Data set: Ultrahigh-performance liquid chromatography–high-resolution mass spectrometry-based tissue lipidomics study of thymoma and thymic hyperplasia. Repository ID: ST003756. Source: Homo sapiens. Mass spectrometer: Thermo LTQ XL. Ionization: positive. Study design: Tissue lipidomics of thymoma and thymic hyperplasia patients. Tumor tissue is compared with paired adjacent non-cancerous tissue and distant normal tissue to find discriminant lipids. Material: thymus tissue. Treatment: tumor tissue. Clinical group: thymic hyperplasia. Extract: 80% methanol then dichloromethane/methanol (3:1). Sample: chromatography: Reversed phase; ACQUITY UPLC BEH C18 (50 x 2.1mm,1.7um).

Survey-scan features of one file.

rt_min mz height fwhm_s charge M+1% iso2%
5.86 828.549 9.6e4 11 1 68 -
5.86 806.462 4.1e4 9 - - -
5.86 806.656 4.0e4 13 1 43 81
5.86 199.958 2.9e4 12 - - -
5.86 806.438 2.9e4 10 1 49 53
5.86 808.467 1.8e4 9 - - -
5.86 715.509 1.6e4 18 - - -
5.87 808.616 9.9e4 12 - - -
5.87 807.496 3.7e4 6 - - -
5.87 821.586 3.0e4 13 - - -
5.87 843.607 2.1e4 10 - - -
5.89 201.645 4.3e4 12 - - -
5.89 201.896 2.6e4 12 2 40 -
5.89 848.614 2.4e4 9 1 44 -
5.89 792.545 2.0e4 9 - - -
5.89 806.316 1.7e4 10 2 75 -
5.90 369.351 4.6e4 16 1 29 -
5.90 844.523 3.7e4 12 - - -
5.90 429.447 1.8e4 18 - - -
5.90 125.986 1.7e4 45 - - -
5.90 966.251 1.7e4 15 - - -
5.92 820.582 5.3e4 11 - - -
5.92 832.623 4.7e4 4 - - -
5.92 807.626 4.2e4 10 - - -
5.92 806.471 4.1e4 9 1 55 -
5.92 714.506 3.6e4 15 - - -
5.92 716.559 2.2e4 10 1 43 -
5.92 782.477 1.7e4 8 - - -
5.92 770.589 1.5e4 5 - - -
5.92 280.264 1.5e4 9 - - -
5.95 808.629 4.4e4 17 - - -
5.95 806.514 4.3e4 4 - - -
5.95 691.575 2.1e4 9 1 46 -
5.95 810.572 2.0e4 6 - - -
5.95 783.616 1.7e4 6 - - -
5.96 790.540 1.1e5 13 1 44 10
5.96 790.559 1.1e5 11 - - -
5.96 746.512 3.5e4 11 1 54 -
5.96 756.596 1.6e4 14 - - -
5.96 208.149 1.4e4 12 - - -
5.97 1024.677 3.0e4 9 1 57 -
5.97 756.526 1.7e4 10 - - -
5.97 384.361 1.4e4 8 - - -
5.99 877.561 9.2e4 20 - - -
5.99 832.614 5.6e4 11 1 55 -
5.99 772.576 4.1e4 12 - - -
5.99 854.564 2.9e4 11 1 60 -
5.99 832.537 2.5e4 14 - - -
5.99 384.358 1.7e4 33 - - -
6.00 791.562 4.3e4 12 1 41 -
6.00 492.476 3.8e4 5 1 39 -
6.00 722.512 3.2e4 11 - - -
6.00 832.648 1.7e4 5 - - -
6.00 870.539 1.7e4 10 - - -
6.00 555.545 1.5e4 4 - - -
6.00 743.577 1.5e4 9 - - -
6.02 818.604 7.0e4 7 1 60 14
6.02 532.469 3.3e4 4 1 36 -
6.02 811.530 2.3e4 12 - - -
6.03 767.687 1.6e4 15 1 57 -
6.05 750.563 3.4e4 8 1 40 -
6.08 773.538 4.2e4 13 - - -
6.08 704.506 4.0e4 12 - - -
6.08 703.357 2.1e4 12 - - -
6.09 704.639 6.0e4 13 - - -
6.09 703.304 2.2e4 11 - - -
6.09 811.608 2.0e4 11 - - -
6.09 371.265 1.9e4 11 - - -
6.09 703.887 1.8e4 4 - - -
6.09 704.706 1.8e4 7 - - -
6.11 703.653 8.4e4 13 - - -
6.11 704.540 6.9e4 10 - - -
6.11 703.683 6.3e4 12 - - -
6.11 890.572 5.3e4 12 - - -
6.11 703.706 4.3e4 11 1 34 -
6.11 703.732 3.5e4 11 1 42 -
6.11 723.048 3.2e4 10 2 53 -
6.11 685.565 2.9e4 6 - - -
6.11 703.418 2.6e4 10 3 96 -
6.11 703.845 2.3e4 10 - - -
6.11 798.541 1.9e4 15 - - -
6.11 429.445 1.9e4 4 - - -
6.11 806.522 1.8e4 9 - - -
6.11 966.245 1.7e4 4 - - -
6.11 703.873 1.7e4 10 3 109 -
6.11 704.399 1.7e4 10 3 87 -
6.11 703.272 1.7e4 9 - - -
6.11 702.575 1.6e4 12 - - -
6.11 703.201 1.6e4 7 - - -
6.11 704.159 1.5e4 8 - - -
6.12 703.520 1.5e5 13 1 44 13
6.12 703.668 8.6e4 12 - - -
6.12 740.557 7.9e4 12 1 56 -
6.12 703.482 5.0e4 4 - - -
6.12 703.426 4.5e4 9 3 71 -
6.12 728.519 4.1e4 9 - - -
6.12 704.497 3.4e4 11 - - -
6.12 715.551 3.2e4 9 2 90 -
6.12 704.469 2.7e4 12 1 44 -
6.12 703.903 2.2e4 10 2 60 -
6.12 703.329 2.1e4 10 2 107 -
6.12 703.283 2.0e4 10 - - -
6.12 704.422 2.0e4 10 1 59 -
6.12 704.038 1.6e4 7 3 130 -
6.12 705.462 1.5e4 6 - - -
6.14 884.615 1.3e5 18 1 48 20
6.14 704.613 1.2e5 10 1 21 -
6.14 199.956 3.3e4 7 - - -
6.14 176.147 2.8e4 13 - - -
6.14 156.241 2.5e4 6 - - -
6.14 703.880 2.4e4 7 3 78 -
6.14 705.751 2.3e4 11 - - -
6.14 774.542 2.2e4 12 - - -
6.14 703.816 2.1e4 6 - - -
6.14 703.952 2.0e4 8 2 118 -
6.14 703.926 2.0e4 10 2 98 -
6.14 703.937 1.9e4 8 2 94 -
6.14 706.480 1.8e4 10 - - -
6.14 703.219 1.7e4 10 - - -
6.14 1066.833 1.7e4 6 2 114 -
6.14 689.566 1.6e4 9 - - -
6.14 156.352 1.6e4 7 - - -
6.14 704.219 1.4e4 11 2 106 -
6.15 786.527 9.7e4 29 1 51 14
6.15 175.896 6.5e4 13 2 15 -
6.15 809.609 3.4e4 6 - - -
6.15 176.022 3.3e4 10 - - -
6.15 708.557 2.9e4 9 - - -
6.15 703.823 2.5e4 10 1 59 -
6.15 752.557 2.1e4 10 - - -
6.15 703.295 1.6e4 7 2 140 -
6.15 703.242 1.5e4 9 1 70 -
6.15 703.166 1.5e4 5 - - -
6.17 722.546 3.9e4 11 - - -
6.17 184.073 3.7e4 8 - - -
6.17 891.576 3.0e4 12 - - -
6.17 703.363 2.5e4 6 3 167 -
6.17 704.013 2.1e4 5 3 66 -
6.17 703.918 2.0e4 8 3 77 -
6.17 703.982 2.0e4 7 3 64 -
6.17 703.969 1.9e4 6 2 137 -
6.17 703.865 1.5e4 8 3 101 -
6.17 705.717 1.5e4 6 - - -
6.17 729.525 1.5e4 14 - - -
6.17 703.230 1.5e4 7 1 70 -
6.17 704.847 1.5e4 8 - - -
6.18 703.829 2.1e4 9 - - -
6.18 703.959 1.7e4 7 2 130 -
6.20 776.579 1.3e5 6 1 36 7
6.20 703.495 7.1e4 12 - - -
6.20 703.455 3.9e4 14 3 80 -
6.20 704.668 3.0e4 11 - - -
6.20 836.623 2.4e4 5 - - -
6.20 885.637 1.8e4 6 - - -
6.20 704.185 1.5e4 8 - - -
6.21 703.644 1.1e5 8 1 41 -
6.21 766.541 7.6e4 6 1 44 -
6.21 703.674 6.0e4 11 1 34 -
6.21 703.486 6.0e4 13 1 50 -
6.21 703.698 5.0e4 11 1 40 -
6.21 709.544 3.7e4 12 - - -
6.21 705.553 2.6e4 5 - - -
6.21 888.596 2.4e4 7 - - -
6.21 703.309 1.6e4 4 - - -
6.23 518.492 4.7e4 5 - - -
6.23 704.520 4.6e4 14 - - -
6.23 792.607 4.1e4 6 1 56 -
6.23 812.542 2.9e4 14 - - -
6.24 862.624 7.3e4 7 1 51 -
6.24 768.592 5.2e4 7 1 46 -
6.24 185.377 2.8e4 6 - - -
6.24 754.537 2.2e4 6 - - -
6.24 732.615 2.1e4 6 - - -
6.24 185.492 1.4e4 4 - - -
6.26 818.603 7.5e4 13 - - -
6.26 820.523 5.5e4 18 1 39 -
6.27 782.434 9.4e4 13 1 50 -
6.27 198.083 6.8e4 7 - - -
6.27 783.703 5.1e4 11 - - -
6.27 783.415 3.2e4 10 - - -
6.27 784.762 2.1e4 3 - - -
6.27 797.587 1.8e4 12 - - -
6.27 780.571 1.7e4 6 - - -
6.27 732.503 1.7e4 6 - - -
6.27 813.544 1.5e4 8 - - -
6.29 782.707 8.6e4 17 1 52 31
6.29 783.679 7.5e4 4 - - -
6.29 783.724 5.2e4 7 - - -
6.29 783.474 5.0e4 14 - - -
6.29 805.552 4.3e4 13 - - -
6.29 784.951 1.6e4 9 - - -
6.30 782.461 1.2e5 11 - - -
6.30 783.520 1.1e5 4 1 33 -
6.30 198.085 8.4e4 10 - - -
6.30 783.655 7.5e4 15 - - -
6.30 819.607 6.4e4 7 1 20 -
6.30 782.328 5.9e4 10 3 196 -
6.30 782.337 5.7e4 14 3 222 -
6.30 782.193 3.8e4 12 - - -
6.30 781.573 3.5e4 15 2 75 -
6.30 783.779 3.4e4 5 - - -
6.30 782.958 3.2e4 3 - - -
6.30 783.805 3.0e4 10 - - -
6.30 782.153 2.8e4 11 - - -
6.30 898.537 2.7e4 18 - - -
6.30 793.561 2.7e4 7 2 90 -
6.30 782.051 2.4e4 7 - - -
6.30 782.029 2.3e4 10 1 76 -
6.30 774.549 2.2e4 8 - - -
6.30 1184.846 1.9e4 8 - - -
6.31 199.955 6.4e4 6 - - -
6.31 782.230 4.3e4 13 1 56 -
6.31 785.121 3.8e4 14 1 67 -
6.31 802.042 3.6e4 8 - - -
6.31 782.934 3.4e4 9 3 75 -
6.31 783.821 2.8e4 5 - - -
6.31 784.900 2.6e4 10 - - -
6.31 776.255 2.5e4 14 - - -
6.31 788.968 2.3e4 17 - - -
6.31 866.521 2.0e4 17 - - -
6.31 783.132 1.8e4 5 - - -
6.31 776.623 1.5e4 10 - - -
6.33 195.645 1.2e5 17 2 18 -
6.33 804.549 9.7e4 15 - - -
6.33 195.770 6.6e4 10 - - -
6.33 195.896 5.3e4 17 - - -
6.33 782.312 5.0e4 10 2 92 -
6.33 782.303 4.9e4 13 2 111 -
6.33 782.271 4.7e4 8 2 107 -
6.33 782.921 4.2e4 8 1 63 40
6.33 782.237 4.2e4 10 1 57 -
6.33 782.829 4.1e4 12 2 75 -
6.33 782.182 4.1e4 8 - - -
6.33 782.262 3.9e4 12 2 129 -
6.33 782.201 3.9e4 16 - - -
6.33 174.018 3.8e4 6 - - -
6.33 782.288 3.6e4 10 1 55 -
6.33 782.145 3.2e4 8 - - -
6.33 783.389 2.7e4 11 3 187 -
6.33 782.166 2.7e4 9 - - -
6.33 781.982 2.7e4 10 3 155 -
6.33 783.923 2.5e4 8 2 83 -
6.33 783.254 2.2e4 10 - - -
6.33 241.561 1.9e4 23 - - -
6.33 783.907 1.7e4 7 3 109 -
6.33 410.762 1.7e4 11 - - -
6.34 783.631 1.3e5 10 1 31 -
6.34 198.087 8.8e4 4 - - -
6.34 782.370 8.3e4 10 1 35 -
6.34 782.787 6.9e4 12 1 45 -
6.34 783.684 6.4e4 11 1 47 -
6.34 199.958 6.2e4 18 - - -
6.34 782.254 5.3e4 11 2 123 -
6.34 782.296 4.0e4 11 1 50 -
6.34 783.827 3.8e4 6 1 74 -
6.34 429.442 3.4e4 18 - - -
6.34 782.945 3.2e4 16 2 144 -
6.34 783.035 2.9e4 8 3 101 -
6.34 784.718 2.9e4 9 - - -
6.34 783.156 2.6e4 7 - - -
6.34 782.978 2.4e4 14 3 96 -
6.34 782.102 2.3e4 4 - - -
6.34 782.020 2.3e4 7 3 227 -
6.34 198.166 2.1e4 10 - - -
6.34 783.225 2.1e4 10 - - -
6.34 198.004 2.0e4 10 - - -
6.36 783.501 9.1e4 16 1 39 17
6.36 723.515 7.1e4 15 - - -
6.36 783.663 6.7e4 10 1 45 -
6.36 783.844 4.1e4 12 - - -
6.36 783.771 3.3e4 11 - - -
6.36 782.039 2.8e4 10 - - -
6.36 784.885 2.6e4 9 - - -
6.36 782.064 2.5e4 7 - - -
6.36 782.135 2.3e4 10 - - -
6.36 782.125 2.2e4 11 - - -
6.36 801.539 1.5e4 10 - - -
6.37 782.444 1.1e5 10 - - -
6.37 782.694 1.0e5 11 1 64 30
6.37 782.841 4.8e4 15 - - -
6.37 787.582 2.1e4 10 1 78 -
6.39 782.427 1.1e5 11 1 47 -
6.39 782.394 5.8e4 10 3 137 -
6.39 782.220 3.7e4 13 - - -
6.39 782.280 3.5e4 17 - - -
6.39 782.874 3.5e4 11 2 84 -
6.39 782.900 2.9e4 12 - - -
6.40 782.246 3.9e4 12 - - -
6.40 782.759 3.8e4 9 1 74 -
6.40 783.747 3.8e4 18 - - -
6.40 704.518 2.1e4 10 - - -
6.40 782.965 1.8e4 13 - - -
6.42 742.575 6.3e4 12 1 34 -
6.42 176.797 3.6e4 8 - - -
6.42 809.658 3.4e4 6 - - -
6.42 814.549 2.4e4 10 - - -
6.43 809.630 1.0e5 11 - - -
6.43 808.537 9.4e4 3 1 48 22
6.43 198.857 3.9e4 11 - - -
6.43 176.686 3.1e4 11 - - -
6.43 783.894 2.1e4 4 - - -
6.43 198.980 1.8e4 11 - - -
6.45 199.956 5.1e4 15 - - -
6.45 808.380 2.8e4 5 3 143 -
6.45 808.820 2.2e4 6 - - -
6.45 808.810 2.1e4 10 - - -
6.45 198.986 1.8e4 10 - - -
6.45 198.160 1.8e4 3 - - -
6.45 809.717 1.7e4 5 - - -
6.45 847.545 1.7e4 6 - - -
6.45 199.108 1.4e4 5 - - -
6.46 202.149 6.8e4 11 - - -
6.46 810.617 5.0e4 9 - - -
6.46 742.539 4.7e4 10 - - -
6.46 809.531 4.2e4 12 1 50 -
6.46 783.478 3.8e4 9 - - -
6.46 202.400 3.3e4 12 - - -
6.46 808.800 2.4e4 5 - - -
6.46 315.508 2.1e4 17 - - -
6.46 618.393 2.1e4 17 - - -
6.46 792.310 1.8e4 7 - - -
6.46 311.014 1.8e4 10 - - -
6.46 807.071 1.5e4 8 - - -
6.47 811.611 7.2e4 10 - - -
6.47 783.463 2.6e4 8 - - -
6.49 808.500 8.2e4 9 1 46 -
6.49 884.615 6.6e4 6 1 42 -
6.49 809.639 5.9e4 10 - - -
6.49 830.565 5.6e4 11 1 41 -
6.49 808.459 5.2e4 13 - - -
6.49 808.419 4.1e4 10 3 77 -
6.49 808.723 3.9e4 15 1 48 -
6.49 808.404 3.1e4 7 3 155 -
6.49 846.539 3.0e4 13 - - -
6.49 703.522 2.9e4 14 - - -
6.49 754.576 2.7e4 10 1 67 -
6.49 703.625 2.7e4 7 - - -
6.49 904.590 2.6e4 10 - - -
6.49 725.557 2.4e4 7 - - -
6.49 809.423 2.3e4 5 - - -
6.49 787.529 2.0e4 7 - - -
6.49 809.441 1.6e4 7 - - -
6.49 767.541 1.4e4 6 - - -
6.50 703.602 1.2e5 5 1 25 -
6.50 928.590 1.0e5 7 1 41 13
6.50 703.554 9.4e4 10 1 41 -
6.50 808.682 6.8e4 11 1 55 -
6.50 808.487 5.6e4 11 1 35 -
6.50 703.617 3.4e4 9 1 47 -
6.50 704.521 3.1e4 8 - - -
6.50 703.651 2.8e4 6 - - -
6.50 768.555 2.2e4 9 - - -
6.50 175.896 2.0e4 12 - - -
6.50 743.541 2.0e4 6 - - -
6.50 786.526 1.9e4 14 - - -
6.50 754.539 1.6e4 5 - - -
6.52 703.610 6.8e4 10 1 44 -
6.52 732.591 4.2e4 18 - - -
6.52 704.549 4.1e4 5 - - -
6.52 782.411 3.9e4 3 - - -
6.52 703.639 3.0e4 10 - - -
6.52 704.530 2.3e4 10 - - -
6.52 703.671 1.6e4 9 - - -
6.53 905.594 1.6e4 4 - - -
6.55 816.589 3.5e4 13 1 53 -
6.55 142.026 2.2e4 14 - - -
6.55 195.747 1.5e4 7 - - -
6.55 1142.320 1.4e4 8 - - -
6.56 780.551 8.5e4 18 1 55 -
6.56 774.542 5.1e4 17 - - -
6.56 780.589 2.5e4 10 - - -
6.56 776.578 1.9e4 9 - - -
6.58 816.553 3.0e4 12 - - -
6.59 758.467 1.0e5 14 1 51 -
6.59 198.080 7.7e4 14 - - -
6.59 759.682 4.8e4 16 - - -
6.59 758.866 4.1e4 16 2 87 -
6.59 796.523 3.7e4 13 - - -
6.59 171.128 2.6e4 10 - - -
6.59 759.157 2.2e4 7 - - -
6.59 192.610 2.2e4 17 - - -
6.59 198.162 1.6e4 6 - - -
6.61 782.540 1.4e5 19 - - -
6.61 199.959 5.3e4 10 - - -
6.61 758.896 4.1e4 14 2 94 -
6.61 758.240 3.7e4 12 2 149 -
6.61 758.817 3.6e4 16 - - -
6.61 758.292 3.2e4 11 - - -
6.61 760.882 2.3e4 11 - - -
6.61 758.129 2.1e4 10 - - -
6.61 758.101 1.9e4 12 - - -
6.61 758.089 1.9e4 8 - - -
6.61 198.000 1.7e4 13 - - -
6.61 761.436 1.6e4 10 - - -
6.61 283.839 1.6e4 6 - - -
6.62 759.648 7.9e4 17 - - -
6.62 758.332 5.8e4 7 3 188 -
6.62 189.770 5.1e4 10 - - -
6.62 758.856 4.5e4 7 2 79 -
6.62 758.885 3.7e4 9 2 93 -
